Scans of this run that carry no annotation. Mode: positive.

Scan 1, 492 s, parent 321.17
peaks = [(83.0858, 366), (89.0599, 1000), (95.0856, 118), (97.1013, 629), (111.1171, 156), (133.0862, 413), (151.0968, 771), (243.1380, 152), (303.1587, 127), (321.1694, 282)]

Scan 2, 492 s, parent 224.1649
peaks = [(110.0603, 58), (138.0916, 163), (141.9590, 29), (150.0914, 27), (152.1072, 40), (159.9696, 31), (164.1071, 201), (178.1227, 40), (206.1543, 646), (224.1650, 1000)]

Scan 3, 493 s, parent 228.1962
peaks = [(81.0702, 435), (83.0858, 362), (95.0857, 1000), (97.1014, 294), (109.1014, 666), (119.0858, 196), (133.1014, 250), (147.1172, 148), (175.1485, 803), (193.1590, 301)]

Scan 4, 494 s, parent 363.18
peaks = [(95.0856, 221), (133.1015, 507), (171.1169, 211), (271.1704, 209), (285.1490, 232), (299.1638, 263), (317.1741, 279), (331.1540, 248), (345.1702, 405), (363.1790, 1000)]

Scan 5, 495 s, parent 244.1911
peaks = [(81.0700, 85), (83.0856, 99), (93.0699, 88), (107.0855, 73), (149.1325, 349), (159.1169, 70), (166.1591, 258), (167.1430, 164), (194.1539, 78), (212.1645, 1000)]

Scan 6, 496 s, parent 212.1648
peaks = [(81.0702, 253), (83.0858, 344), (93.0701, 259), (107.0857, 225), (121.1014, 151), (149.1328, 631), (166.1594, 891), (167.1433, 216), (184.1700, 135), (212.1649, 1000)]

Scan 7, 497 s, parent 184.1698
peaks = [(83.0858, 415), (93.0702, 184), (95.0856, 164), (97.0650, 193), (100.0757, 165), (107.0855, 188), (114.0912, 164), (149.1328, 742), (167.1433, 555), (184.1699, 1000)]

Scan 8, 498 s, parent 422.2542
peaks = [(135.0806, 534), (179.1069, 1000), (223.1333, 477), (267.1595, 68)]

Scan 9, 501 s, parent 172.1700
peaks = [(109.1014, 44), (116.1072, 176), (130.1593, 183), (172.1700, 1000)]

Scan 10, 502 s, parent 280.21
peaks = [(81.0701, 10), (201.0466, 21), (202.0501, 46), (219.0575, 105), (220.0610, 215), (245.1541, 12), (280.2063, 1000)]

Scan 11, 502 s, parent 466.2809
peaks = [(89.0600, 74), (107.0493, 47), (133.0862, 66), (135.0807, 709), (161.0965, 44), (179.1071, 346), (223.1335, 1000), (267.1595, 198)]

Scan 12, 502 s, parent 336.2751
peaks = [(81.0702, 217), (89.0599, 943), (95.0857, 647), (97.1014, 229), (109.1015, 325), (133.0862, 474), (151.0969, 1000), (151.1486, 615), (169.1590, 833), (319.2483, 364)]

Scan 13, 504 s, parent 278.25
peaks = [(163.1121, 47), (233.1905, 1000), (278.2483, 501)]

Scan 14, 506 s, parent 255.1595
peaks = [(95.0857, 61), (109.1014, 176), (135.0807, 46), (137.0964, 69), (139.0756, 127), (149.1329, 119), (151.1485, 114), (167.1434, 94), (195.1384, 1000), (255.1599, 77)]

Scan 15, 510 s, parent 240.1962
peaks = [(81.0702, 551), (93.0701, 167), (95.0857, 1000), (107.0857, 182), (109.1014, 275), (121.1013, 340), (135.1170, 135), (187.1484, 212), (223.1697, 227), (240.1962, 123)]

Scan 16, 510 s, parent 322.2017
peaks = [(119.0860, 97), (173.0966, 64), (187.1121, 77), (227.1433, 77), (241.1592, 74), (259.1696, 71), (269.1545, 68), (287.1643, 1000), (305.1742, 324), (322.2042, 143)]

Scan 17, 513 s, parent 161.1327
peaks = [(79.0546, 87), (81.0702, 98), (91.0544, 191), (93.0701, 98), (95.0857, 55), (105.0701, 320), (117.0702, 19), (119.0858, 472), (133.1014, 382), (161.1328, 1000)]

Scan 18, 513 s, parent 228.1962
peaks = [(81.0702, 270), (95.0857, 359), (105.0700, 72), (119.0857, 117), (133.1013, 121), (161.1328, 209), (179.1434, 81), (196.1699, 266), (211.1696, 140), (228.1962, 1000)]

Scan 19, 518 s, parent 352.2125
peaks = [(84.0811, 141), (86.0967, 1000), (119.0858, 102), (121.1013, 166), (147.1172, 138), (165.0914, 379), (165.1277, 176), (183.1022, 149), (193.1226, 223), (352.2130, 687)]

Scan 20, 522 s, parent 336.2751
peaks = [(99.0807, 299), (169.1591, 1000), (319.2488, 42)]

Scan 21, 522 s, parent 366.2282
peaks = [(86.0967, 1000), (119.0859, 401), (121.1013, 294), (132.1024, 286), (133.1016, 336), (189.1279, 391), (217.1233, 403), (235.1329, 341), (331.1911, 412), (366.2274, 994)]

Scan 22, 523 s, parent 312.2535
peaks = [(81.0702, 169), (90.0552, 180), (93.0700, 174), (95.0856, 177), (107.0856, 141), (121.1015, 200), (135.1171, 131), (277.2162, 1000), (294.2431, 260), (295.2271, 414)]

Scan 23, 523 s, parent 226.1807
peaks = [(79.0546, 233), (81.0702, 617), (93.0701, 324), (95.0857, 656), (107.0857, 485), (131.0858, 591), (147.1171, 202), (149.1327, 202), (173.1328, 1000), (191.1433, 205)]

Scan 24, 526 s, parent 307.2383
peaks = [(99.0443, 54), (107.0860, 44), (119.0854, 40), (159.1171, 41), (233.1164, 41), (247.1333, 49), (261.2326, 195), (289.1788, 56), (289.2276, 1000), (307.2367, 566)]

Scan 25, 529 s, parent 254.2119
peaks = [(81.0701, 209), (83.0858, 150), (95.0857, 351), (109.1015, 270), (121.1014, 201), (135.1172, 193), (152.1438, 173), (191.1797, 163), (208.2064, 451), (254.2128, 1000)]

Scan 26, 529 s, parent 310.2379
peaks = [(81.0702, 270), (95.0856, 276), (109.0651, 772), (121.1015, 261), (133.1013, 214), (219.1747, 253), (247.2068, 211), (275.2008, 1000), (292.2280, 614), (293.2116, 691)]

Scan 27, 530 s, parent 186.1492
peaks = [(81.0702, 1000), (85.0650, 300), (91.0544, 112), (107.0858, 70), (109.1014, 133), (123.1170, 345), (133.1014, 313), (151.1120, 181), (169.1226, 126), (186.1494, 51)]

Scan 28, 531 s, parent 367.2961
peaks = [(95.0856, 68), (182.1542, 990), (196.1697, 132), (199.1807, 430), (300.2322, 154), (301.2162, 261), (317.2588, 111), (318.2431, 304), (335.2695, 1000), (367.2959, 131)]

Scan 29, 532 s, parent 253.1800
peaks = [(81.0702, 60), (95.0493, 855), (95.0857, 59), (107.0856, 69), (119.0857, 74), (121.1014, 113), (127.0755, 1000), (145.1015, 63), (203.1431, 63), (221.1541, 78)]

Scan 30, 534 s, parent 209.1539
peaks = [(81.0701, 345), (84.9599, 543), (95.0857, 774), (105.0701, 361), (107.0857, 1000), (133.1014, 791), (151.1120, 338), (173.1328, 476), (191.1433, 347), (209.1538, 401)]

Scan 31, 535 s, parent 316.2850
peaks = [(81.0701, 807), (83.0857, 972), (95.0857, 940), (97.1014, 1000), (109.1013, 730), (111.1170, 518), (245.2268, 580), (263.2371, 932), (280.2632, 462), (299.2576, 483)]

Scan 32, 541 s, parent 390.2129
peaks = [(83.0494, 81), (101.0599, 142), (111.0442, 487), (129.0548, 177), (147.0655, 47), (169.0863, 171), (187.0968, 965), (227.1283, 119), (245.1386, 80), (373.1865, 1000)]

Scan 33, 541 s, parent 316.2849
peaks = [(81.0701, 669), (83.0857, 988), (95.0856, 833), (97.1014, 1000), (109.1014, 777), (245.2265, 711), (263.2373, 864), (280.2636, 837), (298.2777, 385), (299.2586, 492)]

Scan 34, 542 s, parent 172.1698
peaks = [(81.0702, 13), (83.0858, 10), (88.0759, 208), (95.0857, 13), (100.0759, 9), (102.0915, 114), (109.1013, 103), (116.1071, 27), (155.1067, 12), (172.1698, 1000)]

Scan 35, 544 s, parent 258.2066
peaks = [(81.0700, 140), (83.0856, 104), (95.0855, 119), (107.0855, 117), (121.1011, 98), (163.1481, 288), (173.1325, 106), (180.1746, 315), (181.1585, 130), (226.1801, 1000)]

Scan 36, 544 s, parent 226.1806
peaks = [(81.0701, 293), (83.0857, 261), (95.0856, 264), (97.1012, 184), (107.0856, 217), (121.1013, 196), (163.1483, 375), (180.1748, 830), (181.1588, 122), (226.1804, 1000)]

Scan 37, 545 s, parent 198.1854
peaks = [(81.0702, 280), (83.0858, 744), (97.1014, 526), (100.0759, 266), (107.0857, 328), (114.0916, 258), (121.1014, 261), (163.1484, 1000), (181.1590, 556), (198.1856, 989)]

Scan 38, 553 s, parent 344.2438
peaks = [(89.0598, 600), (121.0649, 739), (133.0860, 294), (147.0806, 115), (165.0912, 464), (177.1277, 147), (221.1540, 174), (230.2118, 242), (271.1541, 1000), (327.2169, 400)]

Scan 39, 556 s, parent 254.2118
peaks = [(81.0702, 557), (93.0701, 170), (95.0857, 1000), (107.0857, 146), (109.1014, 714), (121.1014, 313), (135.1170, 282), (201.1640, 185), (237.1852, 325), (254.2121, 182)]

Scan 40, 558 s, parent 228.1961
peaks = [(81.0700, 414), (83.0856, 308), (93.0699, 125), (95.0854, 1000), (97.1011, 255), (109.1011, 615), (119.0854, 172), (133.1010, 197), (175.1480, 502), (193.1586, 189)]

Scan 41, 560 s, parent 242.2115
peaks = [(81.0701, 153), (83.0857, 103), (93.0700, 90), (95.0856, 241), (109.1013, 161), (133.1013, 83), (175.1483, 136), (210.1855, 286), (225.1852, 100), (242.2117, 1000)]

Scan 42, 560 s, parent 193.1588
peaks = [(81.0701, 297), (93.0700, 227), (95.0856, 471), (107.0856, 186), (109.1013, 257), (119.0857, 343), (133.1013, 339), (149.1326, 197), (175.1484, 922), (193.1589, 1000)]

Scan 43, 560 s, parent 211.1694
peaks = [(81.0701, 520), (83.0857, 357), (93.0700, 221), (95.0856, 1000), (97.1013, 269), (109.1013, 590), (119.0857, 314), (133.1013, 333), (175.1484, 669), (193.1589, 244)]

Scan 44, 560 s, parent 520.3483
peaks = [(87.0442, 149), (89.0599, 1000), (121.0649, 364), (133.0860, 750), (147.0806, 185), (165.0911, 199), (177.1124, 217), (177.1278, 404), (221.1542, 601), (503.3226, 261)]

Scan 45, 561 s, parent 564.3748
peaks = [(87.0442, 151), (89.0599, 1000), (121.0649, 247), (133.0861, 692), (165.0914, 151), (177.1124, 211), (177.1278, 340), (221.1542, 498), (265.1808, 152), (547.3503, 164)]

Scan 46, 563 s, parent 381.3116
peaks = [(95.0857, 160), (154.1228, 170), (182.1543, 384), (196.1698, 411), (199.1808, 146), (210.1856, 629), (227.2123, 154), (315.2324, 245), (332.2586, 341), (349.2856, 1000)]

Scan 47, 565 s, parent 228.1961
peaks = [(81.0702, 407), (83.0858, 387), (93.0701, 138), (95.0857, 1000), (97.1013, 271), (109.1014, 699), (119.0857, 177), (133.1013, 222), (175.1484, 723), (193.1590, 309)]

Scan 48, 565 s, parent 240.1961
peaks = [(81.0702, 561), (93.0700, 279), (95.0857, 881), (107.0857, 362), (109.1013, 288), (121.1013, 686), (131.0857, 280), (145.1014, 398), (187.1484, 1000), (205.1590, 244)]

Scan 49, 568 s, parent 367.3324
peaks = [(81.0702, 53), (95.0855, 50), (119.0855, 48), (133.1013, 45), (154.1228, 48), (168.1384, 196), (183.1859, 490), (185.1651, 130), (349.3217, 426), (367.3324, 1000)]

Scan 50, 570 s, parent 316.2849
peaks = [(81.0701, 964), (83.0857, 734), (95.0856, 1000), (97.1013, 759), (109.1013, 695), (123.1170, 400), (133.1013, 369), (155.1433, 336), (245.2265, 674), (263.2370, 641)]

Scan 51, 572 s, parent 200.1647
peaks = [(81.0701, 1000), (85.0650, 504), (95.0856, 994), (105.0700, 149), (119.0856, 152), (121.1013, 130), (123.1169, 168), (147.1170, 581), (165.1276, 421), (183.1382, 203)]

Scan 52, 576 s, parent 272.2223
peaks = [(81.0701, 94), (95.0856, 166), (97.1013, 70), (121.1013, 133), (135.1169, 67), (177.1640, 190), (187.1483, 64), (194.1905, 237), (195.1746, 97), (240.1961, 1000)]

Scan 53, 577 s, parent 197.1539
peaks = [(81.0702, 83), (83.0858, 56), (95.0857, 154), (109.0649, 70), (109.1014, 71), (123.0807, 144), (127.0756, 159), (151.1483, 72), (179.1067, 82), (197.1539, 1000)]

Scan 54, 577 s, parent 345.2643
peaks = [(81.0702, 340), (85.1014, 547), (95.0857, 392), (107.0857, 283), (113.0963, 702), (121.1014, 408), (139.1120, 425), (277.2164, 1000), (295.2269, 635), (309.2426, 356)]

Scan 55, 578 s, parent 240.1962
peaks = [(81.0703, 198), (83.0858, 141), (95.0857, 363), (97.1015, 129), (107.0856, 120), (121.1015, 226), (135.1171, 141), (177.1644, 190), (194.1907, 546), (240.1963, 1000)]

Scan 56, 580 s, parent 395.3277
peaks = [(95.0856, 50), (196.1700, 87), (210.1856, 1000), (227.2122, 203), (328.2638, 94), (329.2478, 150), (345.2908, 77), (346.2748, 198), (363.3013, 618), (395.3270, 66)]

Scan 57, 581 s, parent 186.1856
peaks = [(81.0701, 17), (83.0858, 7), (85.0651, 7), (88.0759, 166), (95.0857, 11), (100.0760, 8), (102.0915, 101), (116.1072, 31), (130.1229, 10), (186.1856, 1000)]

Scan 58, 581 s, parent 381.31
peaks = [(109.1014, 60), (171.0632, 118), (182.1543, 116), (196.1700, 319), (210.1857, 1000), (213.1967, 86), (227.2121, 188), (349.2866, 84), (364.2860, 67), (381.3065, 55)]

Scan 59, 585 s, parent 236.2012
peaks = [(81.0701, 410), (95.0856, 506), (109.1013, 267), (119.0857, 233), (121.1013, 632), (135.1169, 710), (145.1013, 242), (201.1639, 1000), (219.1747, 548), (236.2011, 773)]

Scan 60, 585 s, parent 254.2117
peaks = [(81.0701, 704), (95.0856, 991), (109.1013, 542), (121.1013, 694), (135.1169, 647), (201.1639, 814), (219.1748, 373), (222.1856, 1000), (237.1851, 341), (254.2117, 375)]

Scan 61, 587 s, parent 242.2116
peaks = [(81.0701, 612), (83.0857, 457), (95.0856, 1000), (97.1012, 658), (107.0856, 223), (109.1012, 664), (123.1168, 352), (133.1012, 319), (189.1639, 772), (207.1745, 357)]

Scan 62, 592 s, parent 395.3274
peaks = [(154.1228, 428), (171.1494, 284), (210.1856, 623), (227.2121, 115), (328.2636, 106), (329.2478, 91), (345.2906, 115), (346.2747, 278), (363.3011, 1000), (395.3268, 112)]

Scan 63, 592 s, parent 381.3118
peaks = [(81.0701, 48), (95.0857, 71), (109.1013, 118), (119.0859, 46), (154.1228, 1000), (171.1494, 774), (196.1696, 99), (210.1856, 492), (227.2121, 92), (364.2861, 47)]

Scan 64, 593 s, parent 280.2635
peaks = [(81.0701, 878), (83.0857, 502), (95.0856, 1000), (97.1013, 369), (109.1013, 649), (123.1169, 310), (133.1013, 323), (245.2265, 579), (263.2370, 584), (280.2634, 374)]

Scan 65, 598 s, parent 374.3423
peaks = [(85.1014, 113), (114.1279, 101), (126.1279, 18), (127.1483, 11), (135.0806, 29), (166.1229, 23), (248.2010, 16), (261.2214, 21), (292.2632, 16), (374.3420, 1000)]

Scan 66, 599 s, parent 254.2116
peaks = [(81.0703, 451), (83.0855, 223), (93.0699, 239), (95.0858, 548), (109.1013, 387), (121.1013, 359), (135.1171, 348), (138.1277, 220), (208.2059, 593), (254.2125, 1000)]

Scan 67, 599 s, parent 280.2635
peaks = [(81.0701, 901), (83.0857, 501), (95.0856, 1000), (97.1013, 368), (109.1013, 658), (123.1169, 355), (133.1013, 360), (245.2266, 624), (263.2370, 595), (280.2635, 377)]

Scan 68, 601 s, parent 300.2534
peaks = [(97.1013, 121), (109.1013, 573), (121.1013, 163), (127.1119, 969), (139.1119, 496), (155.1068, 224), (156.1385, 1000), (172.1334, 415), (173.1174, 483), (283.2267, 249)]

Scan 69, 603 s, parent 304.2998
peaks = [(91.0543, 226), (212.2376, 122), (304.2997, 1000)]

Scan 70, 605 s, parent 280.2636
peaks = [(81.0702, 954), (83.0858, 515), (95.0857, 1000), (97.1013, 381), (109.1014, 675), (123.1170, 340), (133.1013, 431), (245.2267, 714), (263.2372, 677), (280.2630, 432)]

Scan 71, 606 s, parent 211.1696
peaks = [(83.0858, 230), (95.0856, 822), (97.1013, 216), (109.1013, 718), (123.0806, 458), (123.1169, 273), (127.0755, 210), (141.0912, 208), (165.1641, 332), (211.1694, 1000)]

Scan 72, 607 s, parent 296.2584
peaks = [(81.0701, 562), (85.0650, 218), (95.0856, 745), (109.1013, 480), (121.1013, 132), (123.1169, 236), (161.1326, 159), (195.1745, 115), (261.2214, 147), (279.2318, 1000)]

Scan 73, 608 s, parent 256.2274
peaks = [(81.0701, 737), (83.0857, 526), (95.0856, 1000), (97.1013, 705), (109.1013, 539), (111.1169, 313), (121.1013, 436), (123.1169, 308), (203.1797, 659), (221.1903, 387)]

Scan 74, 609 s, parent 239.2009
peaks = [(81.0701, 779), (83.0858, 695), (95.0857, 1000), (97.1013, 719), (109.1016, 734), (121.1014, 781), (127.0755, 595), (133.1013, 625), (147.1169, 610), (203.1797, 640)]

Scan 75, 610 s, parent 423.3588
peaks = [(81.0700, 69), (196.1698, 789), (210.1850, 67), (213.1964, 209), (238.2174, 124), (356.2960, 101), (357.2802, 116), (373.3231, 89), (374.3056, 369), (391.3325, 1000)]

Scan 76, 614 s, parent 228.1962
peaks = [(81.0701, 407), (83.0857, 356), (95.0856, 1000), (97.1012, 272), (109.1013, 650), (119.0856, 187), (133.1013, 226), (147.1169, 127), (175.1483, 727), (193.1588, 288)]

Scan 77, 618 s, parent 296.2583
peaks = [(81.0702, 822), (93.0700, 372), (95.0857, 855), (109.1014, 471), (121.1013, 482), (135.1169, 470), (153.1276, 463), (243.2110, 408), (261.2215, 596), (279.2321, 1000)]

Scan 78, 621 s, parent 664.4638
peaks = [(87.0443, 232), (89.0599, 1000), (121.0649, 228), (133.0861, 727), (147.0806, 141), (165.0913, 144), (177.1125, 239), (233.1903, 282), (277.2163, 403), (647.4377, 115)]

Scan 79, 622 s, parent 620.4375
peaks = [(87.0442, 179), (89.0599, 1000), (121.0649, 245), (133.0861, 701), (147.0806, 148), (165.0912, 190), (177.1126, 227), (233.1903, 273), (277.2162, 423), (603.4115, 153)]

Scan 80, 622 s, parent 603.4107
peaks = [(87.0442, 176), (89.0598, 1000), (121.0649, 249), (133.0861, 715), (147.0804, 135), (165.0912, 182), (177.1125, 140), (209.1175, 67), (233.1903, 311), (277.2160, 421)]

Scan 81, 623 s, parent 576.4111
peaks = [(87.0443, 152), (89.0599, 1000), (121.0650, 329), (133.0862, 739), (165.0914, 229), (177.1127, 225), (233.1905, 324), (277.2165, 471), (447.2596, 161), (559.3854, 202)]

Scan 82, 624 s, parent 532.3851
peaks = [(89.0599, 1000), (121.0650, 442), (133.0862, 695), (147.0807, 152), (165.0914, 342), (177.1127, 218), (233.1904, 317), (277.2164, 439), (403.2335, 310), (515.3589, 267)]

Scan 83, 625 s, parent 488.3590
peaks = [(89.0599, 1000), (121.0650, 611), (133.0862, 645), (165.0914, 470), (177.1127, 183), (209.1176, 162), (233.1905, 263), (277.2164, 405), (359.2072, 610), (471.3328, 309)]

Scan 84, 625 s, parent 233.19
peaks = [(107.0857, 27), (121.0650, 26), (135.0807, 62), (135.1172, 29), (150.0679, 63), (159.1170, 37), (162.1042, 101), (163.1121, 124), (177.1277, 67), (233.1905, 1000)]

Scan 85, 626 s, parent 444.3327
peaks = [(89.0599, 638), (121.0650, 627), (133.0862, 509), (147.0808, 100), (165.0914, 437), (209.1177, 203), (233.1906, 169), (277.2164, 174), (315.1808, 1000), (427.3062, 260)]

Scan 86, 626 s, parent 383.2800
peaks = [(89.0599, 655), (93.0701, 128), (121.0650, 1000), (133.0862, 307), (147.0807, 93), (165.0914, 551), (177.1128, 66), (209.1178, 138), (233.1907, 74), (271.1544, 614)]

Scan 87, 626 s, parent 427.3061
peaks = [(89.0599, 963), (93.0701, 132), (121.0650, 1000), (133.0862, 626), (147.0807, 152), (165.0914, 579), (209.1176, 207), (233.1904, 208), (277.2164, 194), (315.1808, 545)]

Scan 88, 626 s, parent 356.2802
peaks = [(89.0599, 273), (93.0700, 77), (121.0650, 644), (133.0862, 163), (139.0755, 58), (165.0914, 491), (227.1283, 1000)]

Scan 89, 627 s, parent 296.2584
peaks = [(81.0702, 527), (93.0701, 459), (95.0857, 655), (107.0857, 426), (109.1014, 333), (121.1014, 766), (135.1171, 519), (177.1641, 482), (243.2112, 816), (261.2217, 1000)]

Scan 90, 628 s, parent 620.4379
peaks = [(87.0443, 158), (89.0600, 1000), (121.0651, 273), (133.0862, 711), (147.0807, 153), (165.0914, 192), (177.1129, 221), (233.1905, 294), (277.2165, 435), (603.4127, 157)]

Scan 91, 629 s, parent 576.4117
peaks = [(89.0600, 1000), (121.0650, 360), (133.0862, 724), (147.0807, 156), (165.0914, 227), (177.1128, 213), (233.1906, 294), (277.2165, 482), (447.2599, 162), (559.3854, 227)]

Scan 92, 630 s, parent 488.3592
peaks = [(89.0599, 1000), (121.0650, 733), (133.0862, 724), (165.0914, 561), (177.1127, 206), (209.1177, 193), (233.1906, 214), (277.2165, 359), (359.2072, 762), (471.3326, 313)]

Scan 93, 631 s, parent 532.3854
peaks = [(89.0599, 1000), (121.0650, 466), (133.0862, 732), (147.0807, 170), (165.0914, 310), (177.1128, 215), (233.1905, 325), (277.2165, 433), (403.2336, 325), (515.3591, 284)]

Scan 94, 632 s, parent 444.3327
peaks = [(89.0600, 674), (121.0650, 655), (133.0862, 522), (147.0807, 112), (165.0914, 468), (209.1177, 200), (233.1906, 158), (277.2164, 178), (315.1808, 1000), (427.3064, 234)]

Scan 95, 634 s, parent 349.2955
peaks = [(85.1015, 273), (89.0600, 1000), (107.0705, 60), (133.0862, 415), (151.0968, 63), (177.1126, 76), (195.1232, 271), (349.2937, 53)]

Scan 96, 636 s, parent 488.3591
peaks = [(89.0599, 1000), (121.0650, 625), (133.0861, 725), (165.0913, 512), (177.1127, 230), (209.1177, 182), (233.1905, 301), (277.2164, 478), (359.2072, 835), (471.3326, 422)]

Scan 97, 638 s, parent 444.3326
peaks = [(89.0599, 668), (121.0650, 674), (133.0862, 528), (147.0808, 86), (165.0914, 457), (209.1175, 196), (233.1904, 176), (277.2168, 162), (315.1806, 1000), (427.3062, 253)]

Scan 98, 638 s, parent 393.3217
peaks = [(85.1014, 179), (89.0599, 1000), (133.0861, 452), (177.1124, 64), (239.1492, 119)]

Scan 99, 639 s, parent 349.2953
peaks = [(85.1014, 165), (89.0599, 1000), (107.0705, 57), (133.0861, 396), (151.0967, 61), (177.1124, 60), (195.1230, 268)]

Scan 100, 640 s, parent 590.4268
peaks = [(85.1014, 198), (87.0443, 149), (89.0599, 1000), (121.0650, 276), (133.0861, 697), (165.0914, 173), (177.1126, 193), (247.2060, 230), (291.2320, 393), (573.4011, 143)]

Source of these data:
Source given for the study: environmental samples
Instrument: Q Exactive
Preparation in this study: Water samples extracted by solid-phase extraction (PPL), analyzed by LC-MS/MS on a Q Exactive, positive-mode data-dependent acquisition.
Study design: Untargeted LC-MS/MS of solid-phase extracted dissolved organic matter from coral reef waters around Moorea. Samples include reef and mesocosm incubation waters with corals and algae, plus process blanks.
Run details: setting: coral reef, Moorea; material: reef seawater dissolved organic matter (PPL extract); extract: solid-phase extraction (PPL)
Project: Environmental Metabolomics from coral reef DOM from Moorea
